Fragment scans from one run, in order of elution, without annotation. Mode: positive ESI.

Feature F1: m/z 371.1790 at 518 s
large [> 33 %]: 135.117 173.134 191.144 191.157 219.140 251.166 | medium [8–33 %]: 119.095 135.125 163.112 163.148 192.148 201.132 223.170 279.162

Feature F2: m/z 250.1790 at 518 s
large [> 33 %]: 91.058 107.086 109.107 121.100 135.128 137.072 145.109 173.130 235.142 | medium [8–33 %]: 109.099 137.095 191.143 205.109 209.116

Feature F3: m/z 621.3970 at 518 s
large [> 33 %]: 218.087 308.125 333.133 383.148 407.046 416.245 416.257 481.211 497.257 559.212 581.298 581.331 603.323 613.454

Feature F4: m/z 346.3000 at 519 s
large [> 33 %]: 298.310 | medium [8–33 %]: 88.080 118.088 222.974 | small [≤ 8 %]: 118.095 133.102 163.147 179.161 215.118 232.153 265.128 299.315 299.331 328.312

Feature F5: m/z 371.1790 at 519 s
large [> 33 %]: 135.116 137.094 191.143 191.154 219.136 251.166 | medium [8–33 %]: 163.148 173.130 219.146 223.166 223.178 228.180 265.152 283.191

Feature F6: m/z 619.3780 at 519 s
large [> 33 %]: 145.047 204.117 207.071 249.085 253.149 286.156 301.148 343.137 344.140 395.154 423.338 509.830 518.362 572.266

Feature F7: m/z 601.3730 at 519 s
large [> 33 %]: 125.044 132.915 148.123 149.034 215.090 217.150 229.048 268.261 290.218 323.125 384.864 431.211 472.328 487.531

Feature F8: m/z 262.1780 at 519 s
large [> 33 %]: 79.060 93.075 105.068 105.076 107.095 109.105 121.107 123.043 133.107 149.098 162.992 218.096 245.103 247.138

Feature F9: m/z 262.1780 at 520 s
large [> 33 %]: 79.054 105.076 108.062 111.080 119.088 129.068 150.977 159.110 161.100 203.088 216.037 220.117 235.172 247.147

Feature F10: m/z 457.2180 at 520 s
large [> 33 %]: 245.155 273.152 305.174 | medium [8–33 %]: 217.154 255.138 277.176 277.188 287.168 305.191 306.183 333.172 | small [≤ 8 %]: 185.137 347.188 397.224

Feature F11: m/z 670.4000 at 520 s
large [> 33 %]: 238.179 252.197 482.313 | medium [8–33 %]: 227.132 238.189 249.181 343.132 343.147 401.216 415.229 464.309 496.329 652.421 653.398

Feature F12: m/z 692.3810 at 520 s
large [> 33 %]: 278.170 279.091 280.119 373.739 441.244 527.206 648.316 649.304 651.295 | medium [8–33 %]: 211.148 223.074 579.015 612.631 633.217

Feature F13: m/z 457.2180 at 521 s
large [> 33 %]: 245.153 273.154 277.180 305.172 | medium [8–33 %]: 217.161 245.167 273.141 274.155 278.190 305.187 306.176 333.173 333.182 347.191

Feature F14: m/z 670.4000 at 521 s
large [> 33 %]: 138.094 227.127 238.181 252.198 343.128 482.312 496.330 652.423 | medium [8–33 %]: 152.105 156.103 344.143 415.231 483.312 500.324

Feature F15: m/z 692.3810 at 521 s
large [> 33 %]: 133.090 221.144 451.270 472.941 560.249 648.300 649.302 678.513 | medium [8–33 %]: 414.257 433.766 572.798 615.970 631.170 657.424

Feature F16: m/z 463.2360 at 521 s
large [> 33 %]: 105.075 121.067 142.089 142.945 169.092 195.001 254.197 271.285 295.167 319.226 341.097 403.285 423.198 446.307

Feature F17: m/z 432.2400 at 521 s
large [> 33 %]: 110.107 149.133 212.930 223.206 242.123 264.113 332.147 355.219 373.231 373.244 387.199 392.232 414.351 415.289

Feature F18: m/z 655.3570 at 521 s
large [> 33 %]: 328.194 | medium [8–33 %]: 161.060 329.189 655.349 | small [≤ 8 %]: 167.135 228.115 255.096 294.175 329.208 485.125 496.267 534.333 596.942 619.429

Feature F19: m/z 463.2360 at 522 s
large [> 33 %]: 105.069 161.105 231.107 253.102 292.277 330.866 341.113 343.134 349.173 375.274 375.294 401.295 407.211 445.300

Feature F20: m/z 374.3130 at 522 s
large [> 33 %]: 105.070 133.064 240.271 | medium [8–33 %]: 133.072 134.069 | small [≤ 8 %]: 58.069 106.089 178.125 223.113 241.270 241.281 257.184 268.296 304.234

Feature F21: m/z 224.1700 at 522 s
large [> 33 %]: 81.036 81.069 91.056 98.061 105.071 109.101 | medium [8–33 %]: 53.039 67.054 83.085 95.050 95.087 97.970 101.952 108.082

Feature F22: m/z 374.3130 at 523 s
large [> 33 %]: 133.067 240.270 | medium [8–33 %]: 105.070 133.059 241.274 268.305 333.174 | small [≤ 8 %]: 105.081 135.121 193.056 269.310 292.231 293.824 334.209

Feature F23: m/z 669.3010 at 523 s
large [> 33 %]: 489.339 571.348 | medium [8–33 %]: 229.154 489.361 490.347 493.680 572.352 589.357 590.740 652.415 | small [≤ 8 %]: 152.105 249.111 353.240 464.309

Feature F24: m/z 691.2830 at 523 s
large [> 33 %]: 647.309 648.314 | medium [8–33 %]: 205.148 225.012 307.163 375.194 489.342 518.790 619.686 655.297 | small [≤ 8 %]: 292.194 490.355 550.893 607.234

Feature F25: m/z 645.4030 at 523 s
large [> 33 %]: 119.083 133.085 193.118 271.086 303.138 375.185 459.180 459.263 516.246 525.206 540.302 562.147 604.306 605.316

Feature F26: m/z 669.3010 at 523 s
large [> 33 %]: 489.339 571.337 571.356 | medium [8–33 %]: 431.170 490.346 571.320 572.341 589.357 597.364 | small [≤ 8 %]: 97.024 489.372 588.401 651.428 652.273

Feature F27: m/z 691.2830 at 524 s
large [> 33 %]: 647.300 647.323 | medium [8–33 %]: 133.085 145.052 225.009 269.047 273.255 489.336 543.768 615.334 621.583 629.413 648.308 652.052

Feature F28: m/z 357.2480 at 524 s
large [> 33 %]: 339.180 | medium [8–33 %]: 81.075 107.091 129.069 130.051 173.189 176.079 186.046 201.164 258.183 276.179 317.210 | small [≤ 8 %]: 84.068 163.119

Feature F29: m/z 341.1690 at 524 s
large [> 33 %]: 161.103 189.095 229.068 | medium [8–33 %]: 119.052 121.092 133.111 161.090 171.046 182.158 188.146 222.187 295.295 296.288 301.091

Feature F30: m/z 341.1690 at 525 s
large [> 33 %]: 194.189 223.193 229.063 229.075 301.079 | medium [8–33 %]: 69.075 83.085 131.082 140.055 189.091 195.196 222.188 260.254 296.210

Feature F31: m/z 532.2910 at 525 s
large [> 33 %]: 159.117 205.122 207.065 247.126 263.247 321.137 365.201 416.256 417.252 420.745 444.706 515.291 526.371 532.294

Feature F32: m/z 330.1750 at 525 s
large [> 33 %]: 105.070 133.108 135.112 144.080 148.082 182.194 196.207 200.150 207.141 224.074 228.149 245.086 248.239 289.177

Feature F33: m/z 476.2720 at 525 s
large [> 33 %]: 353.075 353.096 394.118 395.126 396.106 476.269 | medium [8–33 %]: 142.937 248.212 281.962 291.152 304.196 313.680 352.084 419.260

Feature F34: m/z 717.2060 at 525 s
large [> 33 %]: 717.216 | small [≤ 8 %]: 229.052 231.114 277.103 343.137 559.799 598.344 635.308 637.410 675.468 677.277 678.333 682.425 699.399

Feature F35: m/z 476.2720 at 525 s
large [> 33 %]: 353.085 394.112 | medium [8–33 %]: 112.112 135.121 244.189 347.181 353.150 354.090 355.091 390.161 394.128 395.101 403.224 459.286

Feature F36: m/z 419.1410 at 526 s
large [> 33 %]: 337.114 | medium [8–33 %]: 100.042 175.066 176.079 219.016 220.136 277.096 279.161 349.245 359.219 362.248 378.237 379.210 401.230

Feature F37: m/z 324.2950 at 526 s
large [> 33 %]: 242.248 | medium [8–33 %]: 55.056 109.100 211.155 224.240 243.246 243.256 | small [≤ 8 %]: 55.053 95.083 123.117 136.087 203.189 279.156 284.197

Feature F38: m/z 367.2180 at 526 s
large [> 33 %]: 93.073 184.036 187.108 193.120 196.091 199.014 215.114 219.191 233.075 249.122 279.123 314.221 327.153 327.204

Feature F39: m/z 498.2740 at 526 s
large [> 33 %]: 95.088 122.108 175.109 199.172 375.241 425.153 425.347 427.293 433.356 434.272 458.152 | medium [8–33 %]: 151.073 299.132 309.196

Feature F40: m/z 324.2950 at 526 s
large [> 33 %]: 242.249 | medium [8–33 %]: 95.082 109.101 243.253 | small [≤ 8 %]: 83.086 123.123 132.094 140.015 171.119 180.082 185.041 187.088 243.262 266.164

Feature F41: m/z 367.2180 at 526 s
large [> 33 %]: 101.122 135.120 187.111 211.062 220.211 252.066 261.151 269.139 281.162 349.190 | medium [8–33 %]: 103.074 160.123 170.009 240.088

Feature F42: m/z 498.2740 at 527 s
large [> 33 %]: 123.089 199.168 209.078 228.170 437.361 472.176 481.262 498.281 | medium [8–33 %]: 128.070 131.085 226.127 328.235 371.139 385.263

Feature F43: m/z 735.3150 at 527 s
large [> 33 %]: 735.313 | medium [8–33 %]: 691.324 | small [≤ 8 %]: 251.140 305.203 313.067 344.148 381.157 415.205 533.368 587.352 621.197 667.350 691.352 692.348

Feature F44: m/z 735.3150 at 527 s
large [> 33 %]: 735.322 | medium [8–33 %]: 691.313 | small [≤ 8 %]: 225.009 341.222 344.716 413.124 423.218 458.270 533.371 639.311 691.333 691.362 692.330 710.414

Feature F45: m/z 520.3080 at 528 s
large [> 33 %]: 184.072 184.084 | small [≤ 8 %]: 85.028 124.996 133.094 184.146 281.142 315.206 323.204 364.294 422.253 434.182 435.180 466.945

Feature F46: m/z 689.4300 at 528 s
large [> 33 %]: 145.090 175.116 207.066 225.001 291.103 316.195 343.149 344.133 370.268 403.109 454.313 571.291 647.289 656.392

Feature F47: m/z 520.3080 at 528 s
large [> 33 %]: 184.071 184.080 | medium [8–33 %]: 86.099 255.182 311.197 338.314 402.150 461.303 503.304 | small [≤ 8 %]: 125.010 166.063 185.073 230.134 485.295

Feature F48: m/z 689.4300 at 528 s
large [> 33 %]: 114.096 246.121 299.175 303.146 304.204 389.213 400.334 441.204 478.357 515.629 591.374 614.200 647.301 649.358

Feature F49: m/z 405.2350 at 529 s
large [> 33 %]: 317.243 349.215 387.252 | medium [8–33 %]: 134.023 183.084 192.176 193.109 251.005 317.229 317.263 318.262 343.258 343.277 388.255

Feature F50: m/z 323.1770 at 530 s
large [> 33 %]: 143.086 144.087 144.095 186.136 214.128 | medium [8–33 %]: 144.102 145.093 145.104 157.105 185.137 196.121 203.142 214.143 246.155

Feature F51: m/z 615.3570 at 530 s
large [> 33 %]: 615.354 | medium [8–33 %]: 210.109 515.929 575.118 | small [≤ 8 %]: 133.091 177.122 270.162 329.187 351.074 383.132 499.243 546.005 580.366 593.285

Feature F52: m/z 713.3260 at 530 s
large [> 33 %]: 367.156 615.368 616.376 713.329 | medium [8–33 %]: 368.155 369.138 369.153 369.172 533.353 533.374 533.393 534.373 615.391 633.396

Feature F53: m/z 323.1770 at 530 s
large [> 33 %]: 143.087 144.090 214.132 | medium [8–33 %]: 103.079 129.072 135.076 145.105 170.117 171.092 182.125 186.135 196.116 213.135 214.146

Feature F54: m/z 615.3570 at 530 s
large [> 33 %]: 109.102 127.046 201.171 211.126 215.129 354.241 367.169 368.229 427.201 470.363 490.372 492.997 527.233 570.297

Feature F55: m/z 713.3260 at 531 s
large [> 33 %]: 367.153 369.144 615.376 | medium [8–33 %]: 368.159 369.169 533.365 533.383 534.374 616.368 | small [≤ 8 %]: 260.763 265.106 352.678 370.151 534.359

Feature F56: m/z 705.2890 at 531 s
large [> 33 %]: 367.151 564.463 662.421 662.444 | medium [8–33 %]: 89.055 152.164 278.163 363.230 521.005 564.488 565.459 582.475 663.471 665.284

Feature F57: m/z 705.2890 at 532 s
large [> 33 %]: 705.298 | small [≤ 8 %]: 73.933 84.011 215.089 265.107 359.148 367.151 377.267 502.337 564.451 564.482 582.475 662.441 696.428

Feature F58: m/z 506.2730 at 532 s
large [> 33 %]: 291.158 319.153 351.180 | medium [8–33 %]: 259.141 291.173 305.177 319.172 323.185 333.170 352.184 365.195 | small [≤ 8 %]: 263.159 292.167 324.194

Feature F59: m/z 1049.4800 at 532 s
large [> 33 %]: 1049.465 | medium [8–33 %]: 367.153 711.317 | small [≤ 8 %]: 340.230 368.157 383.114 609.327 711.835 725.231 727.300 880.876 880.900 1022.395 1025.693

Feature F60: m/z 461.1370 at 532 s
large [> 33 %]: 252.975 266.992 296.331 361.135 379.105 379.118 | medium [8–33 %]: 149.023 259.135 264.969 291.166 296.349 348.078 380.115 444.343

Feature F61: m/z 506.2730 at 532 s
large [> 33 %]: 291.159 319.155 351.179 | medium [8–33 %]: 292.162 320.160 323.181 333.171 352.183 365.196 383.108 383.218 | small [≤ 8 %]: 259.129 263.176 337.206

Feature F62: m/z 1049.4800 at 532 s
large [> 33 %]: 1049.469 | medium [8–33 %]: 711.316 | small [≤ 8 %]: 367.147 367.159 368.154 368.169 458.409 585.279 711.820 712.323 736.325 888.892 1024.593 1043.462

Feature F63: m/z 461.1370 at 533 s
large [> 33 %]: 379.121 | medium [8–33 %]: 224.242 235.945 252.971 264.971 291.157 295.021 296.342 301.171 351.179 361.138 379.099 380.310 390.770

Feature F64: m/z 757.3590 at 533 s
large [> 33 %]: 577.393 757.368 | medium [8–33 %]: 659.397 660.396 | small [≤ 8 %]: 268.301 270.321 471.252 496.074 578.392 659.424 677.423 709.502 716.254 739.858

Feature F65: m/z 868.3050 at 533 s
large [> 33 %]: 207.062 215.084 215.095 265.108 421.142 421.156 422.164 471.172 627.203 | medium [8–33 %]: 207.073 215.105 266.112 594.295 619.184

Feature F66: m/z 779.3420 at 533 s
large [> 33 %]: 779.350 | medium [8–33 %]: 735.359 | small [≤ 8 %]: 225.008 367.152 367.165 437.204 457.276 534.399 609.387 625.644 653.361 711.315 736.362 741.406

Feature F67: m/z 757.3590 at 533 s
large [> 33 %]: 577.391 659.398 757.369 | medium [8–33 %]: 577.420 660.400 | small [≤ 8 %]: 367.150 443.226 445.328 523.277 578.380 578.399 660.428 677.407 739.368

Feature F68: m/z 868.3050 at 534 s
large [> 33 %]: 215.091 265.108 421.147 | medium [8–33 %]: 207.061 207.075 216.095 265.124 421.175 422.169 471.155 524.377 627.207 627.231 645.894

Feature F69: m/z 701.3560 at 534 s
large [> 33 %]: 268.173 357.157 367.164 594.381 | medium [8–33 %]: 177.096 368.140 368.161 430.248 574.692 596.331 655.320 662.178 675.887 683.397

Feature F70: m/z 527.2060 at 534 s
large [> 33 %]: 492.270 516.232 | medium [8–33 %]: 89.057 223.119 281.096 345.116 363.134 438.271 445.786 450.357 486.184 492.313 509.423 519.312

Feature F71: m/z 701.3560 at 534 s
large [> 33 %]: 701.362 | small [≤ 8 %]: 158.096 321.174 357.144 358.159 361.148 367.148 367.163 509.791 539.409 540.846 605.736 683.328 684.699

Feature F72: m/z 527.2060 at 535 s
large [> 33 %]: 71.050 177.062 219.140 247.126 272.187 280.114 281.116 313.209 382.299 397.295 481.272 487.253 496.957 507.224

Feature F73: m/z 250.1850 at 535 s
large [> 33 %]: 107.083 107.093 150.094 151.012 206.096 209.136 218.177 221.108 221.127 223.217 234.135 | medium [8–33 %]: 105.071 205.162 218.107

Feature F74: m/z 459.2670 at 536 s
large [> 33 %]: 377.107 378.184 387.279 413.239 459.268 | medium [8–33 %]: 152.120 225.956 231.939 241.163 279.204 337.150 377.189 401.234 419.269

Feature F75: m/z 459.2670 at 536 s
large [> 33 %]: 100.110 137.142 187.080 195.181 235.078 283.290 287.138 319.139 377.102 377.182 | medium [8–33 %]: 155.092 216.932 345.074 399.391

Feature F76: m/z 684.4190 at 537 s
large [> 33 %]: 252.197 496.327 | medium [8–33 %]: 152.107 227.130 397.222 415.232 497.330 514.340 666.423 | small [≤ 8 %]: 170.117 253.200 270.210 416.240 667.422

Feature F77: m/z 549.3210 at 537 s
large [> 33 %]: 107.069 221.143 269.138 283.113 291.154 293.198 355.094 356.235 369.183 378.297 401.174 419.267 444.344 466.216

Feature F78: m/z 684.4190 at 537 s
large [> 33 %]: 252.196 496.327 | medium [8–33 %]: 152.108 170.116 227.127 253.200 397.216 415.232 497.322 497.341 514.343 566.342 666.425 | small [≤ 8 %]: 397.236

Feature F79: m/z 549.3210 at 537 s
large [> 33 %]: 227.178 318.697 508.226 532.437 536.737 | medium [8–33 %]: 121.072 281.200 332.132 390.137 396.164 413.244 531.286 531.355 531.384

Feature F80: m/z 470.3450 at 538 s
large [> 33 %]: 89.062 133.088 295.719 453.289 | medium [8–33 %]: 101.065 133.098 149.022 171.182 177.115 275.208 290.095 307.104 349.111 453.260

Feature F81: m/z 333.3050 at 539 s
large [> 33 %]: 91.055 92.058 240.270 241.273 | medium [8–33 %]: 242.276 | small [≤ 8 %]: 58.064 58.893 59.066 93.063 136.050 293.197

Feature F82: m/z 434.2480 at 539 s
large [> 33 %]: 233.154 265.183 293.176 | medium [8–33 %]: 205.163 234.158 261.149 294.181 297.206 | small [≤ 8 %]: 247.173 275.171 297.196 325.197 357.228 417.298

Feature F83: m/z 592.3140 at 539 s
large [> 33 %]: 419.204 451.240 | medium [8–33 %]: 359.210 387.176 387.188 388.180 391.213 420.216 451.222 452.232 483.257 516.284 592.320 | small [≤ 8 %]: 349.226

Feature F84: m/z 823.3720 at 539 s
large [> 33 %]: 823.373 | small [≤ 8 %]: 261.143 273.242 321.152 391.096 497.241 499.228 574.916 611.435 714.886 778.263 779.402 780.401 815.609

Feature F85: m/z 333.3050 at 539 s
large [> 33 %]: 91.054 92.058 241.272 | medium [8–33 %]: 240.271 | small [≤ 8 %]: 58.067 59.068 242.276

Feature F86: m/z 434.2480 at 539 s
large [> 33 %]: 233.156 265.180 293.177 | medium [8–33 %]: 205.158 294.180 297.203 | small [≤ 8 %]: 205.169 215.152 234.162 237.186 261.149 266.184 297.218 325.209

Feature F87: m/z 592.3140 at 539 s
large [> 33 %]: 419.207 451.232 | medium [8–33 %]: 89.064 327.160 387.180 391.218 419.231 420.215 452.232 455.268 483.258 515.287 | small [≤ 8 %]: 359.182 423.239

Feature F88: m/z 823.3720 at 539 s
large [> 33 %]: 823.372 | small [≤ 8 %]: 124.082 225.005 239.085 362.160 581.386 700.943 713.414 742.143 753.876 779.378 779.404 780.360 783.719

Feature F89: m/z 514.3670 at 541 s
large [> 33 %]: 133.087 351.125 351.143 392.167 | medium [8–33 %]: 89.062 117.089 134.093 177.115 241.096 352.147 459.342 467.208 469.339 498.395

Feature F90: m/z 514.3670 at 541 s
large [> 33 %]: 89.063 133.089 133.098 351.132 | medium [8–33 %]: 71.087 89.059 133.081 171.108 171.187 177.112 265.156 359.166 387.186 392.157

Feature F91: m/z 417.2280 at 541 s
large [> 33 %]: 199.061 235.134 264.127 265.185 289.193 293.177 295.060 311.285 312.845 315.168 334.842 371.184 377.227 377.259

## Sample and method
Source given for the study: cover crops
Preparation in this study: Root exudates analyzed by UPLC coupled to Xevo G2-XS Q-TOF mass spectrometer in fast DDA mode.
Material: root exudate
Data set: CoverCrop RootExudates LCMS/MS DDA
